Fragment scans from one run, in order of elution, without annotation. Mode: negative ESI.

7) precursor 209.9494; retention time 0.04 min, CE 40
- 61.9883 = 1.000
- 107.9262 = 0.022
- 209.9495 = 0.153

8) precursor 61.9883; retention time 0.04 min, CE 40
- 61.9883 = 1.000

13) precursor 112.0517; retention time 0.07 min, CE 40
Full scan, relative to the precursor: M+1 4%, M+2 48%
- 68.9960 = 0.047
- 112.0518 = 1.000

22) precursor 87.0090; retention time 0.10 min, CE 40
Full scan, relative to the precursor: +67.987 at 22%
- 50.6247 = 0.287
- 53.5801 = 0.299
- 66.6925 = 0.305
- 70.2437 = 0.309
- 83.7831 = 0.295
- 87.0093 = 1.000

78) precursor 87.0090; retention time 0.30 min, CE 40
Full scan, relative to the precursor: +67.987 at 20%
- 53.2949 = 0.326
- 87.0091 = 1.000

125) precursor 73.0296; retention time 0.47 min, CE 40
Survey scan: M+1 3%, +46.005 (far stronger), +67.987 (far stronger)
- 53.1528 = 0.022
- 73.0297 = 1.000

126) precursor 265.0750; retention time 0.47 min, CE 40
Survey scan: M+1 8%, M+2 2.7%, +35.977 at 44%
- 59.0138 = 1.000
- 60.0172 = 0.025
- 87.0455 = 0.048

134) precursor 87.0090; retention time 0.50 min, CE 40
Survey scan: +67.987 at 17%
- 51.4312 = 0.323
- 51.5354 = 0.288
- 52.3531 = 0.282
- 58.1281 = 0.331
- 59.5720 = 0.308
- 73.0579 = 0.333
- 80.8484 = 0.376
- 87.0092 = 1.000

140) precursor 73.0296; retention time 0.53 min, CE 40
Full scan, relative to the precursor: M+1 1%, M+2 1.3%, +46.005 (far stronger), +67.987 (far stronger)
- 50.3603 = 1.000

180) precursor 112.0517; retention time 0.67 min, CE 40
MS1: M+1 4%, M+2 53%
- 68.9958 = 0.060
- 112.0518 = 1.000

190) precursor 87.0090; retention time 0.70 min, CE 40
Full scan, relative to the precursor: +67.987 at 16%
- 57.1956 = 0.276
- 60.5903 = 0.231
- 67.4357 = 0.276
- 87.0093 = 1.000

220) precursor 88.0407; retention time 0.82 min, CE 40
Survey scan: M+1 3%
- 77.0572 = 0.012
- 88.0407 = 1.000

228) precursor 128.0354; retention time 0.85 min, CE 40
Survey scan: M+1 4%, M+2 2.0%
- 82.0304 = 0.014
- 128.0356 = 1.000

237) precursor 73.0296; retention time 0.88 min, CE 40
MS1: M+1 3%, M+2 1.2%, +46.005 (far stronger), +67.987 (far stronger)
- 53.4767 = 0.023
- 73.0297 = 1.000

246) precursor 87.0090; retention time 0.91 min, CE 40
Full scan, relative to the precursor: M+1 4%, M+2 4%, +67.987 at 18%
- 55.3722 = 0.326
- 55.6695 = 0.267
- 56.3954 = 0.267
- 72.3333 = 0.317
- 82.1247 = 0.375
- 82.8489 = 0.358
- 87.0090 = 1.000

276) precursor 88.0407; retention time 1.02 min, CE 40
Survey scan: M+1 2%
- 64.5829 = 0.011
- 88.0407 = 1.000

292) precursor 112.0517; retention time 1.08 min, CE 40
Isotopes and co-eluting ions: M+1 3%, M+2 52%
- 68.9959 = 0.077
- 112.0518 = 1.000

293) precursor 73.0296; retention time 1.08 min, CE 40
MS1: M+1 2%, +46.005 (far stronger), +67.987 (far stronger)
- 67.6822 = 0.027
- 73.0296 = 1.000

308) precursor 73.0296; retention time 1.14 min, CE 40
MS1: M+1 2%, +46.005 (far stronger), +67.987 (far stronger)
- 54.3220 = 1.000

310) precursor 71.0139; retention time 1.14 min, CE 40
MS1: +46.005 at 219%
- 50.9300 = 0.079
- 71.0140 = 1.000

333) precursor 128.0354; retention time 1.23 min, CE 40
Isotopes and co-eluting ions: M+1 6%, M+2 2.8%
- 82.0299 = 0.027
- 128.0356 = 1.000

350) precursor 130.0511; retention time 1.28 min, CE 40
- 88.0408 = 1.000

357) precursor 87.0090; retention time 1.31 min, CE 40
- 87.0036 = 0.272
- 87.0092 = 1.000
- 87.0456 = 0.579

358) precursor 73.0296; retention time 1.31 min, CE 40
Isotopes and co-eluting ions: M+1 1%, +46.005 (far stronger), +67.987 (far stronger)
- 54.3415 = 1.000

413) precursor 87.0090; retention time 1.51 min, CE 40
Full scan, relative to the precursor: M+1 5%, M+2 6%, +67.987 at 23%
- 62.3414 = 0.264
- 75.4290 = 0.245
- 78.9257 = 0.243
- 87.0090 = 1.000

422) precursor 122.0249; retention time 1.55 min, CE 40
- 52.9058 = 0.082
- 61.9883 = 1.000
- 94.0304 = 0.132
- 122.0249 = 0.337

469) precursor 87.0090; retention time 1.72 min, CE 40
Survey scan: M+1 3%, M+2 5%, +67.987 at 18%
- 65.5899 = 0.429
- 71.9843 = 0.310
- 87.0091 = 1.000

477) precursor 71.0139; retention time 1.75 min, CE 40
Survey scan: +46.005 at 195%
- 54.2072 = 0.064
- 71.0139 = 1.000

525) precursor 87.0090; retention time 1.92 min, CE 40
- 50.1942 = 0.248
- 51.2917 = 0.266
- 62.0994 = 0.232
- 68.1733 = 0.277
- 84.0742 = 0.312
- 87.0092 = 1.000

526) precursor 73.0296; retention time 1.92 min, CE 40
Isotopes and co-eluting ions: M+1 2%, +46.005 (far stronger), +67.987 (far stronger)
- 69.3116 = 1.000

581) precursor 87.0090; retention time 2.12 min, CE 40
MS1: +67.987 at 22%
- 55.4927 = 0.363
- 58.8090 = 0.335
- 64.7308 = 0.323
- 69.8307 = 0.341
- 87.0091 = 1.000

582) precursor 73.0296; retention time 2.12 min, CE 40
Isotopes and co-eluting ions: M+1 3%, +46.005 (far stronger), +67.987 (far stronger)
- 57.6793 = 1.000

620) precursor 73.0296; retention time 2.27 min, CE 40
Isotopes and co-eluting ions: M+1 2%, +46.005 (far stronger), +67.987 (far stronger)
- 59.9346 = 0.025
- 73.0296 = 1.000

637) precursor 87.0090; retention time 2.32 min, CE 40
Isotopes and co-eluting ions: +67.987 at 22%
- 52.1972 = 0.245
- 54.8251 = 0.257
- 82.2142 = 0.281
- 87.0090 = 1.000

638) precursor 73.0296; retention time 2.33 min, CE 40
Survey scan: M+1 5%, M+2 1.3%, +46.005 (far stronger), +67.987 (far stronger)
- 53.8645 = 1.000

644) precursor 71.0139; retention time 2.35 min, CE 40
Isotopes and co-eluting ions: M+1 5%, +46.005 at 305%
- 57.7041 = 0.082
- 71.0140 = 1.000

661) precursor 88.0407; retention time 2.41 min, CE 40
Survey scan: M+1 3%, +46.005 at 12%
- 51.4662 = 0.011
- 56.7888 = 0.013
- 66.6251 = 0.014
- 74.7123 = 0.014
- 88.0407 = 1.000

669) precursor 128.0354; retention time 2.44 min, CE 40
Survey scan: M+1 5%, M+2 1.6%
- 82.0302 = 0.014
- 128.0356 = 1.000

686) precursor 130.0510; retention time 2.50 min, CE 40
- 88.0407 = 1.000

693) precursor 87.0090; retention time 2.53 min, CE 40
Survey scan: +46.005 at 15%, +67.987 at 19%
- 56.9754 = 0.196
- 57.9269 = 0.177
- 87.0091 = 1.000

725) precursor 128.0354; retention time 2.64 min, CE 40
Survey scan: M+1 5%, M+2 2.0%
- 86.0252 = 0.019
- 128.0355 = 1.000

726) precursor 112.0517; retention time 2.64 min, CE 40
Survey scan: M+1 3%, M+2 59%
- 68.9959 = 0.080
- 112.0518 = 1.000

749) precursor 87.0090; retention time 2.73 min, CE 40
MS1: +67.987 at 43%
- 73.4460 = 0.461
- 87.0091 = 1.000

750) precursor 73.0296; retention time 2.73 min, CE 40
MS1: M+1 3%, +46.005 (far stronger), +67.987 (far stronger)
- 59.6001 = 1.000

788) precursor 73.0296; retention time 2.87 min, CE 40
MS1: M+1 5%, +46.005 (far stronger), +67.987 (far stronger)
- 54.5775 = 0.026
- 73.0297 = 1.000

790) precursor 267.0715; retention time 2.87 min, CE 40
- 59.0137 = 0.808
- 87.0452 = 0.035
- 96.9600 = 0.162
- 97.9591 = 0.027
- 98.9556 = 1.000
- 98.9639 = 0.174

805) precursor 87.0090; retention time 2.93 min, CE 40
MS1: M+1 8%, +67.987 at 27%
- 50.3060 = 0.224
- 51.2195 = 0.246
- 56.1100 = 0.274
- 64.5378 = 0.294
- 74.7894 = 0.280
- 75.6461 = 0.272
- 87.0092 = 1.000

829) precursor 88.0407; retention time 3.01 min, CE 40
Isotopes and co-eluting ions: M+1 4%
- 68.1371 = 0.012
- 88.0408 = 1.000

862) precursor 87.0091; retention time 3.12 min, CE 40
- 73.0466 = 0.243
- 79.1030 = 0.274
- 87.0091 = 1.000

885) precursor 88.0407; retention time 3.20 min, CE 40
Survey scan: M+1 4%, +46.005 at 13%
- 69.9614 = 0.008
- 88.0407 = 1.000

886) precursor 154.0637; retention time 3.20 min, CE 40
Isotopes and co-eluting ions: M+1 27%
- 59.0137 = 1.000
- 139.0402 = 0.088
- 154.0637 = 0.034

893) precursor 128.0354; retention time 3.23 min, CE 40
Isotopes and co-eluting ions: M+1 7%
- 82.0298 = 0.023
- 128.0356 = 1.000

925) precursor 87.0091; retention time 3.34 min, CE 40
- 69.7848 = 0.310
- 73.3559 = 0.358
- 87.0091 = 1.000

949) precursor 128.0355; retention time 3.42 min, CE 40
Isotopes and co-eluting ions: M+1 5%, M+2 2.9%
- 64.0616 = 0.019
- 128.0355 = 1.000

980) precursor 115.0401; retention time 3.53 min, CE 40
- 60.9314 = 0.522
- 115.0409 = 1.000

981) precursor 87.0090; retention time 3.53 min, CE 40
- 52.0942 = 0.252
- 53.6407 = 0.253
- 65.8303 = 0.296
- 66.6714 = 0.309
- 72.5161 = 0.280
- 75.6431 = 0.247
- 79.2849 = 0.299
- 87.0092 = 1.000

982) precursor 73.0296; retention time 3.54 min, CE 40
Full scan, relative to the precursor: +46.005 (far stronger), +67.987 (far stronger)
- 71.6462 = 1.000

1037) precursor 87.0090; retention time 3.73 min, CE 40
- 59.0750 = 0.342
- 62.5872 = 0.398
- 63.2171 = 0.412
- 85.2789 = 0.498
- 87.0092 = 1.000

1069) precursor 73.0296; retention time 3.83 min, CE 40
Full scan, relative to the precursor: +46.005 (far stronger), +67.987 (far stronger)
- 59.0271 = 1.000

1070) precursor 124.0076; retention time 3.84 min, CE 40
- 123.9023 = 1.000
- 124.0074 = 0.009

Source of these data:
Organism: Mus musculus
Mass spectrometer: Thermo Q Exactive Plus Orbitrap
Preparation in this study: BMDMs extracted with cold 80:20 methanol/water; HILIC XBridge Amide column, pH 9 ammonium acetate/hydroxide and acetonitrile gradient; Q Exactive, positive/negative polarity switching, data-dependent MS2.
Study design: Bone marrow-derived macrophages from wild-type and ApoE-knockout mice were profiled by HILIC LC-MS metabolomics to test how ApoE affects mitochondrial and central carbon metabolism. Wild-type cells were also stimulated with IL-4.
Run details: treatment: untreated; genotype: ApoE knockout; material: bone marrow-derived macrophages; chromatography: HILIC; XBridge Amide (100 x 4.6mm, 3.5um)
Study: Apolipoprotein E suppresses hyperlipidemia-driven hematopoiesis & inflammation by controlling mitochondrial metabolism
